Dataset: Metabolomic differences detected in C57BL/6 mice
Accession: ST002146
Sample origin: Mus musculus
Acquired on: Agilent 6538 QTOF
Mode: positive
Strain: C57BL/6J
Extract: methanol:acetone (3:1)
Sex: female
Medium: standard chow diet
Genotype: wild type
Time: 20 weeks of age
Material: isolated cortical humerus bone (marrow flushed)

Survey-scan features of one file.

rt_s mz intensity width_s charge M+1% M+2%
95 363.155 2.1e4 37 - - -
97 465.222 1.0e4 20 1 26 -
97 414.266 7.7e3 15 - - -
98 766.521 2.7e4 16 1 44 13
99 773.440 1.1e5 16 1 43 17
99 771.478 5.3e4 14 1 44 -
99 787.450 1.2e4 18 1 47 20
101 757.458 6.0e5 12 1 42 10
101 752.509 2.8e5 14 1 44 11
101 783.542 9.0e3 26 1 25 -
101 532.323 6.7e3 19 1 41 -
104 704.511 6.6e3 22 1 43 -
105 340.355 3.5e4 26 1 28 5
105 160.132 8.4e3 35 - - -
106 838.583 1.6e4 25 - - -
106 160.127 8.8e3 46 - - -
106 332.325 7.9e3 25 - - -
106 435.215 7.4e3 18 1 23 -
108 312.322 1.5e4 27 1 23 -
109 884.587 1.8e4 40 - - -
109 810.551 1.5e4 18 1 48 16
109 509.252 9.4e3 22 - - -
109 905.512 8.2e3 45 1 53 -
110 796.533 1.3e5 18 1 47 15
110 815.500 4.0e4 15 1 50 -
112 801.487 4.2e5 14 1 44 12
114 135.001 1.4e4 61 - - -
114 753.492 1.3e4 8 1 39 13
114 240.149 9.5e3 15 - - -
114 230.245 8.9e3 37 1 23 -
116 239.142 7.1e4 16 - - -
116 133.084 9.0e3 20 - - -
117 284.203 7.1e4 15 1 17 3
117 197.001 4.1e4 16 1 7 -
117 912.616 2.6e4 35 1 55 19
117 203.011 1.9e4 29 - - -
119 882.602 1.4e4 11 1 55 -
119 286.971 8.7e3 20 - - -
120 218.982 2.6e4 20 1 7 -
120 407.182 2.3e4 25 1 22 -
120 354.958 1.0e4 20 - - -
120 553.275 9.6e3 19 1 28 -
120 130.155 7.6e3 46 - - -
121 868.586 9.5e4 12 1 49 14
121 840.558 4.8e4 42 1 48 18
121 859.529 3.6e4 12 1 47 -
121 956.642 1.0e4 15 1 50 18
123 845.516 3.4e5 10 1 45 13
123 116.106 1.9e4 33 - - -
123 270.975 9.0e3 44 - - -
123 153.039 8.8e3 26 - - -
123 913.502 7.0e3 11 - - -
124 434.250 5.5e4 8 2 43 -
125 261.128 2.0e6 19 1 10 2
125 797.515 1.6e4 10 1 44 15
125 451.205 1.5e4 10 - - -
125 301.122 7.7e3 23 - - -
127 362.924 1.8e4 30 - - -
127 498.891 1.4e4 27 - - -
127 634.865 1.1e4 26 1 14 -
128 328.230 3.3e4 15 1 19 -
128 430.908 2.4e4 29 - - -
128 906.816 7.4e3 25 - - -
129 226.948 1.2e5 33 1 4 -
129 307.156 2.2e4 16 - - -
129 451.212 1.7e4 18 - - -
129 283.172 1.6e4 16 - - -
129 566.880 1.4e4 27 - - -
129 294.932 1.0e4 49 - - -
129 608.866 8.3e3 27 - - -
131 903.555 3.1e4 11 1 52 -
131 702.859 1.2e4 27 - - -
131 838.824 9.8e3 29 - - -
131 473.193 6.5e3 19 - - -
132 463.274 2.3e4 14 2 57 -
132 885.584 1.2e4 37 1 40 14
132 770.841 8.9e3 26 1 22 -
132 597.302 7.1e3 16 1 30 -
134 889.538 2.2e5 11 1 44 13
134 456.264 1.6e5 11 2 44 -
134 116.102 2.4e4 11 - - -
134 212.140 1.6e4 44 1 18 -
134 216.918 1.5e4 44 - - -
134 453.786 8.7e3 11 - - -
135 454.283 1.4e4 11 - - -
136 305.154 1.0e6 16 1 13 -
136 120.101 4.5e4 27 - - -
136 118.120 3.7e4 72 - - -
136 841.537 1.3e4 8 1 55 17
136 432.267 1.1e4 12 2 60 -
136 203.046 8.8e3 12 - - -
136 529.294 7.3e3 10 2 47 -
138 137.106 3.2e4 35 - - -
138 284.179 1.0e4 19 - - -
139 208.152 7.7e3 38 - - -
140 977.593 2.0e4 27 1 58 19
140 226.152 1.4e4 30 1 22 -
140 651.855 8.0e3 23 1 15 -
140 106.112 7.7e3 31 - - -
142 166.128 8.8e3 48 - - -
